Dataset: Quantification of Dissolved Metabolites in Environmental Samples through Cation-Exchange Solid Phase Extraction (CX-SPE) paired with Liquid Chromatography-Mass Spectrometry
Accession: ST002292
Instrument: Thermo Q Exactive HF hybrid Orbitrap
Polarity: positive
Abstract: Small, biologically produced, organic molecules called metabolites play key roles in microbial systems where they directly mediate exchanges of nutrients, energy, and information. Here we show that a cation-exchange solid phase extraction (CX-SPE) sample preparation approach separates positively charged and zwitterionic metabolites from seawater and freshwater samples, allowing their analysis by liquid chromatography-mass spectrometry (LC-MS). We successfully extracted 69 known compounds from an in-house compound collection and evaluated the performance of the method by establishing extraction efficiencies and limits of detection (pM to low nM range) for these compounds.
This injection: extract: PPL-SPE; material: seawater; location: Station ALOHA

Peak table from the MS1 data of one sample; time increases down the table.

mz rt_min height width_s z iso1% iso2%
318.300 3.92 2.1e4 8 - - -
204.124 3.92 2.0e4 10 - - -
260.113 3.92 2.0e4 14 - - -
322.150 3.92 1.9e4 7 - - -
299.124 3.92 1.9e4 7 - - -
105.070 3.92 1.9e4 7 - - -
186.113 3.92 1.8e4 7 - - -
108.081 3.92 1.8e4 9 - - -
474.291 3.93 9.0e4 11 1 40 -
116.071 3.93 8.7e4 24 - - -
430.265 3.93 7.9e4 13 - - -
313.142 3.93 2.3e4 23 - - -
158.118 3.93 2.0e4 13 - - -
152.118 3.93 1.9e4 8 - - -
230.248 3.95 9.7e4 20 - - -
111.044 3.95 3.7e4 28 - - -
244.133 3.95 2.6e4 46 - - -
184.133 3.95 2.0e4 9 - - -
61.062 3.95 1.9e4 13 - - -
82.066 3.95 1.8e4 9 - - -
244.264 3.97 3.1e4 95 - - -
251.139 3.97 2.6e4 19 - - -
102.055 3.97 2.3e4 13 - - -
167.118 3.97 2.1e4 13 - - -
438.179 3.97 2.0e4 10 - - -
124.112 3.97 1.9e4 10 - - -
297.181 3.98 5.2e4 10 - - -
180.066 3.98 3.8e4 21 - - -
261.121 3.98 2.5e4 25 - - -
180.160 3.98 1.9e4 25 - - -
152.034 4.00 3.3e4 19 - - -
271.129 4.00 3.1e4 69 - - -
294.134 4.00 2.8e4 112 - - -
299.160 4.00 2.8e4 87 - - -
279.134 4.00 2.6e4 22 - - -
127.050 4.00 1.6e4 8 - - -
188.092 4.01 3.3e4 129 - - -
278.139 4.01 1.8e4 20 - - -
294.952 4.03 5.2e4 211 - - -
211.144 4.03 2.0e4 9 - - -
170.045 4.04 6.7e4 21 - - -
161.005 4.04 2.6e4 9 - - -
250.144 4.04 2.4e4 56 - - -
217.107 4.04 2.0e4 17 - - -
178.986 4.04 2.0e4 10 - - -
140.107 4.04 1.9e4 21 - - -
382.200 4.04 1.9e4 14 - - -
234.185 4.04 1.7e4 6 - - -
302.138 4.06 2.1e4 13 - - -
208.119 4.06 1.8e4 12 - - -
410.374 4.08 2.2e4 19 - - -
464.993 4.08 1.7e4 6 - - -
279.159 4.08 1.6e4 7 - - -
204.087 4.08 1.6e4 9 - - -
268.014 4.09 1.3e5 345 - - -
213.094 4.09 1.1e5 13 - - -
155.082 4.09 1.7e4 7 - - -
412.254 4.11 7.3e4 25 - - -
257.152 4.11 7.3e4 12 - - -
236.081 4.11 3.1e4 44 - - -
240.123 4.11 3.0e4 42 - - -
331.201 4.11 2.3e4 11 - - -
86.097 4.11 2.1e4 15 - - -
82.945 4.11 2.0e4 12 - - -
297.192 4.11 1.6e4 6 - - -
170.027 4.12 5.8e4 21 - - -
145.986 4.12 2.0e4 9 - - -
85.040 4.14 2.1e4 12 - - -
354.337 4.14 2.1e4 8 - - -
137.082 4.14 1.9e4 20 - - -
100.051 4.15 1.9e4 13 - - -
102.055 4.15 1.7e4 9 - - -
112.062 4.17 5.1e4 18 - - -
355.102 4.17 2.6e4 29 - - -
61.049 4.17 2.0e4 24 - - -
130.061 4.19 1.7e4 8 - - -
68.050 4.20 3.2e4 216 - - -
226.122 4.20 2.2e4 24 - - -
210.185 4.20 2.2e4 32 - - -
180.113 4.22 2.1e4 15 - - -
184.133 4.22 1.8e4 9 - - -
386.238 4.23 4.8e4 24 - - -
429.279 4.23 4.6e4 72 - - -
144.081 4.23 2.2e4 7 - - -
222.134 4.23 2.1e4 18 - - -
194.129 4.23 1.9e4 8 - - -
141.113 4.23 1.7e4 4 - - -
269.113 4.23 1.7e4 18 - - -
416.214 4.25 3.3e4 76 - - -
391.190 4.25 2.4e4 26 - - -
146.081 4.25 1.9e4 13 - - -
295.166 4.25 1.9e4 7 - - -
82.053 4.25 1.6e4 8 - - -
206.118 4.26 3.6e4 81 - - -
161.096 4.26 2.5e4 68 - - -
109.102 4.26 2.5e4 28 - - -
506.205 4.26 2.3e4 39 - - -
277.139 4.26 2.3e4 21 - - -
325.139 4.26 2.2e4 40 - - -
226.211 4.26 2.0e4 7 - - -
94.046 4.26 1.7e4 14 - - -
120.056 4.28 2.5e4 26 - - -
124.039 4.28 2.2e4 22 - - -
91.042 4.28 2.2e4 6 - - -
279.134 4.28 1.8e4 8 - - -
126.077 4.30 3.8e4 13 - - -
371.229 4.30 2.3e4 29 - - -
183.113 4.31 3.3e4 22 - - -
141.066 4.31 2.4e4 47 - - -
156.102 4.31 2.3e4 22 - - -
155.082 4.31 2.3e4 7 - - -
168.065 4.31 2.0e4 29 - - -
283.165 4.31 1.8e4 8 - - -
164.067 4.31 1.7e4 10 - - -
313.996 4.33 4.9e4 162 - - -
212.899 4.33 2.5e4 49 - - -
211.296 4.33 2.4e4 42 - - -
227.183 4.33 2.0e4 13 - - -
245.079 4.33 1.9e4 17 - - -
82.066 4.33 1.8e4 12 - - -
251.985 4.33 1.8e4 6 - - -
177.113 4.33 1.7e4 19 - - -
279.159 4.33 1.6e4 10 - - -
415.212 4.34 7.2e4 277 - - -
193.134 4.34 6.6e4 302 - - -
223.977 4.34 6.2e4 268 - - -
320.134 4.34 2.4e4 10 - - -
212.165 4.34 2.4e4 10 - - -
318.155 4.34 2.3e4 15 - - -
312.144 4.34 2.3e4 8 - - -
105.070 4.34 2.0e4 22 - - -
283.129 4.34 2.0e4 15 - - -
220.169 4.34 2.0e4 21 - - -
190.098 4.34 1.8e4 12 - - -
307.129 4.34 1.6e4 16 - - -
251.991 4.36 5.7e4 258 - - -
164.093 4.36 1.9e4 18 - - -
204.124 4.36 1.7e4 8 - - -
366.211 4.38 2.9e4 202 - - -
224.128 4.38 2.8e4 29 - - -
236.081 4.38 2.6e4 19 - - -
127.050 4.38 2.1e4 5 - - -
300.144 4.38 2.0e4 12 - - -
335.159 4.38 1.7e4 5 - - -
156.138 4.39 9.9e4 27 - - -
224.100 4.39 2.5e4 31 - - -
179.118 4.39 2.4e4 179 - - -
145.076 4.39 1.9e4 10 - - -
358.234 4.39 1.9e4 9 - - -
216.095 4.39 1.9e4 9 - - -
84.045 4.41 2.6e4 170 - - -
144.928 4.41 2.2e4 22 - - -
178.986 4.41 1.8e4 9 - - -
297.160 4.42 3.1e4 85 - - -
91.095 4.42 2.5e4 74 - - -
108.081 4.42 2.3e4 22 - - -
137.082 4.42 2.2e4 21 - - -
241.119 4.42 1.9e4 12 - - -
493.327 4.42 1.7e4 5 - - -
294.032 4.44 3.4e4 138 - - -
234.185 4.44 2.5e4 21 - - -
247.129 4.44 2.2e4 10 - - -
78.956 4.44 2.0e4 10 - - -
294.206 4.44 1.9e4 10 - - -
227.175 4.44 1.8e4 9 - - -
280.121 4.45 2.8e4 100 - - -
355.102 4.45 2.2e4 28 - - -
256.154 4.45 2.1e4 15 - - -
262.129 4.45 1.9e4 19 - - -
103.055 4.45 1.9e4 8 - - -
302.138 4.47 2.2e4 26 - - -
251.054 4.47 2.2e4 12 - - -
124.039 4.47 1.9e4 7 - - -
121.076 4.47 1.9e4 6 - - -
91.042 4.47 1.7e4 11 - - -
102.067 4.49 7.4e4 10 - - -
122.060 4.49 6.7e4 52 - - -
314.180 4.49 3.1e4 203 - - -
331.201 4.49 2.5e4 15 - - -
100.051 4.49 2.0e4 9 - - -
213.160 4.49 1.7e4 16 - - -
392.191 4.49 1.7e4 9 - - -
197.092 4.50 3.2e4 95 - - -
224.092 4.50 2.4e4 31 - - -
111.044 4.50 2.2e4 5 - - -
149.014 4.50 1.8e4 4 - - -
295.165 4.50 1.6e4 9 - - -
275.103 4.52 1.9e4 10 - - -
289.176 4.52 1.8e4 15 - - -
172.153 4.55 2.3e4 16 - - -
318.300 4.55 2.1e4 32 - - -
172.097 4.55 2.0e4 23 - - -
405.135 4.56 3.6e4 34 - - -
158.118 4.56 2.3e4 10 - - -
406.056 4.56 2.2e4 17 - - -
286.201 4.56 2.1e4 9 - - -
247.129 4.56 2.0e4 13 - - -
85.040 4.56 1.9e4 15 - - -
141.113 4.56 1.9e4 9 - - -
297.145 4.56 1.7e4 8 - - -
333.173 4.58 2.9e4 49 - - -
145.986 4.58 2.3e4 38 - - -
388.196 4.58 2.2e4 38 - - -
192.102 4.59 3.5e4 93 - - -
438.193 4.59 2.7e4 29 - - -
87.045 4.59 2.3e4 21 - - -
247.166 4.59 2.1e4 92 - - -
156.102 4.59 2.1e4 8 - - -
295.129 4.59 2.1e4 19 - - -
82.066 4.59 1.7e4 6 - - -
384.156 4.61 4.4e4 30 - - -
244.133 4.61 2.7e4 22 - - -
391.190 4.61 2.0e4 18 - - -
209.128 4.61 1.8e4 6 - - -
371.327 4.61 1.8e4 13 - - -
279.159 4.61 1.7e4 6 - - -
282.030 4.64 7.1e4 363 - - -
126.077 4.64 3.3e4 26 - - -
251.139 4.64 3.0e4 33 - - -
113.060 4.64 2.0e4 25 - - -
61.049 4.64 1.9e4 32 - - -
163.087 4.64 1.7e4 8 - - -
137.107 4.66 3.3e4 304 - - -
382.150 4.66 2.3e4 21 - - -
212.164 4.66 2.3e4 58 - - -
155.082 4.66 2.1e4 14 - - -
411.260 4.66 2.1e4 33 - - -
150.091 4.66 2.1e4 32 - - -
210.185 4.66 2.1e4 21 - - -
369.101 4.66 1.9e4 12 - - -
439.211 4.66 1.8e4 10 - - -
148.112 4.66 1.8e4 11 - - -
368.228 4.67 7.4e4 40 - - -
103.039 4.67 2.2e4 14 - - -
226.144 4.67 2.1e4 8 - - -
381.110 4.67 1.8e4 8 - - -
313.143 4.69 2.5e4 41 - - -
145.076 4.69 2.2e4 12 - - -
105.045 4.71 1.5e5 323 - - -
180.160 4.71 2.4e4 94 - - -
240.143 4.71 2.4e4 39 - - -
227.103 4.71 2.0e4 15 - - -
493.326 4.71 1.8e4 12 - - -
235.108 4.71 1.7e4 5 - - -
259.165 4.72 2.5e4 39 - - -
164.107 4.72 1.6e4 9 - - -
240.123 4.74 2.2e4 16 - - -
217.107 4.74 1.9e4 40 - - -
82.049 4.77 2.3e4 38 - - -
283.165 4.77 1.9e4 8 - - -
170.060 4.78 3.3e4 17 - - -
595.059 4.78 2.7e4 13 - - -
85.040 4.78 2.5e4 8 - - -
253.118 4.78 2.4e4 33 - - -
120.056 4.78 2.2e4 6 - - -
264.123 4.78 2.0e4 13 - - -
100.087 4.78 2.0e4 28 - - -
262.129 4.78 1.7e4 5 - - -
256.155 4.78 1.7e4 11 - - -
308.134 4.78 1.6e4 8 - - -
172.883 4.80 6.1e4 11 - - -
383.972 4.80 4.6e4 15 - - -
352.321 4.80 1.9e4 22 - - -
224.128 4.81 2.4e4 18 - - -
184.097 4.81 2.3e4 24 - - -
358.234 4.81 2.0e4 16 - - -
78.956 4.81 1.9e4 14 - - -
398.265 4.81 1.8e4 11 - - -
370.186 4.83 2.7e4 90 - - -
207.124 4.83 2.4e4 64 - - -
316.175 4.83 2.3e4 39 - - -
109.102 4.83 2.2e4 10 - - -
209.129 4.83 2.1e4 8 - - -
124.039 4.83 1.9e4 17 - - -
121.076 4.83 1.7e4 7 - - -
258.243 4.83 1.7e4 6 - - -
140.107 4.85 6.4e4 19 - - -
492.324 4.85 5.7e4 282 - - -
72.045 4.85 4.8e4 330 - - -
180.109 4.85 2.4e4 11 - - -
156.102 4.85 2.2e4 49 - - -
318.300 4.85 2.1e4 28 - - -
680.994 4.86 2.6e4 145 - - -
167.082 4.86 2.3e4 15 - - -
151.033 4.86 2.2e4 58 - - -
298.176 4.86 2.2e4 49 - - -
371.229 4.86 2.0e4 22 - - -
394.234 4.86 2.0e4 13 - - -
158.118 4.86 2.0e4 11 - - -
232.155 4.86 1.9e4 8 - - -
137.082 4.86 1.8e4 34 - - -
177.113 4.86 1.8e4 6 - - -
226.144 4.86 1.8e4 6 - - -
294.206 4.86 1.6e4 6 - - -
282.170 4.86 1.6e4 7 - - -
166.080 4.88 8.1e4 35 - - -
431.385 4.88 4.8e4 212 - - -
319.055 4.88 2.9e4 14 - - -
158.097 4.88 2.4e4 59 - - -
141.139 4.88 2.3e4 82 - - -
107.967 4.88 2.3e4 9 - - -
144.928 4.88 2.0e4 7 - - -
251.055 4.88 1.9e4 15 - - -
204.124 4.88 1.9e4 9 - - -
218.103 4.88 1.8e4 18 - - -
195.088 4.88 1.7e4 5 - - -
273.089 4.89 8.8e4 25 - - -
216.124 4.89 2.1e4 20 - - -
220.169 4.89 1.9e4 29 - - -
264.123 4.89 1.7e4 8 - - -
194.129 4.91 2.0e4 14 - - -
266.139 4.91 1.7e4 14 - - -
391.190 4.92 2.5e4 68 - - -
235.108 4.92 2.1e4 8 - - -
320.171 4.92 1.6e4 14 - - -
163.087 4.94 3.0e4 30 - - -
128.107 4.96 2.4e4 63 - - -
401.207 4.96 1.7e4 10 - - -
722.510 4.97 4.1e4 41 - - -
224.092 4.97 2.2e4 25 - - -
85.040 4.97 1.7e4 8 - - -
214.143 4.97 1.7e4 9 - - -
445.383 4.99 5.0e4 247 - - -
381.110 4.99 2.5e4 34 - - -
216.095 4.99 2.4e4 7 - - -
245.113 4.99 2.3e4 12 - - -
185.092 4.99 2.1e4 26 - - -
234.185 4.99 2.0e4 36 - - -
283.165 4.99 2.0e4 33 - - -
227.563 4.99 1.7e4 8 - - -
170.129 4.99 1.6e4 10 - - -
342.212 5.00 4.1e4 25 - - -
141.047 5.00 2.5e4 20 - - -
206.103 5.00 2.2e4 35 - - -
108.081 5.00 2.1e4 8 - - -
243.134 5.00 2.0e4 30 - - -
279.134 5.00 1.8e4 7 - - -
182.118 5.00 1.7e4 11 - - -
211.296 5.02 2.6e4 21 - - -
180.113 5.02 2.0e4 11 - - -
134.090 5.02 1.9e4 11 - - -
150.113 5.04 2.2e4 10 - - -
227.183 5.04 2.0e4 18 - - -
111.044 5.04 2.0e4 4 - - -
126.055 5.04 2.0e4 16 - - -
172.097 5.04 1.8e4 8 - - -
265.118 5.05 2.3e4 33 - - -
110.097 5.05 2.0e4 9 - - -
369.101 5.05 1.9e4 13 - - -
210.185 5.07 2.4e4 80 - - -
176.092 5.08 7.2e4 37 - - -
152.071 5.08 5.4e4 28 - - -
294.134 5.08 2.4e4 16 - - -
144.081 5.08 2.1e4 14 - - -
164.067 5.08 1.9e4 12 - - -
221.129 5.08 1.7e4 10 - - -
133.063 5.10 5.4e4 287 - - -
181.102 5.10 4.3e4 8 - - -
149.060 5.10 2.4e4 179 - - -
127.050 5.10 1.8e4 9 - - -
406.204 5.10 1.7e4 9 - - -
170.081 5.11 7.3e4 22 - - -
135.097 5.11 7.3e4 26 - - -
103.055 5.11 6.7e4 19 - - -
224.100 5.11 2.9e4 83 - - -
488.306 5.11 2.7e4 42 - - -
318.155 5.11 2.1e4 8 - - -
240.142 5.11 2.1e4 44 - - -
240.123 5.11 2.0e4 20 - - -
158.118 5.11 1.9e4 19 - - -
82.049 5.11 1.9e4 9 - - -
107.050 5.13 4.0e4 154 - - -
506.040 5.13 1.9e4 5 - - -
251.055 5.15 2.3e4 59 - - -
262.144 5.16 3.4e4 229 - - -
151.091 5.16 2.8e4 33 - - -
663.453 5.16 2.7e4 46 - - -
302.138 5.16 2.5e4 40 - - -
256.155 5.16 1.8e4 15 - - -
332.186 5.16 1.6e4 10 - - -
398.994 5.16 1.6e4 10 - - -
127.125 5.18 4.5e4 16 - - -
126.077 5.18 2.8e4 5 - - -
167.118 5.18 1.8e4 23 - - -
108.056 5.18 1.7e4 8 - - -
173.130 5.19 3.2e4 8 - - -
140.143 5.19 2.7e4 32 - - -
410.374 5.19 2.1e4 61 - - -
218.211 5.19 1.9e4 23 - - -
394.234 5.19 1.6e4 10 - - -
292.014 5.21 5.8e4 256 - - -
91.042 5.21 2.4e4 104 - - -
354.336 5.21 1.8e4 9 - - -
98.985 5.22 4.4e4 257 - - -
132.056 5.22 2.9e4 187 - - -
371.327 5.22 2.1e4 32 - - -
144.927 5.22 2.0e4 29 - - -
182.190 5.22 1.8e4 8 - - -
277.154 5.22 1.6e4 13 - - -
227.561 5.22 1.6e4 21 - - -
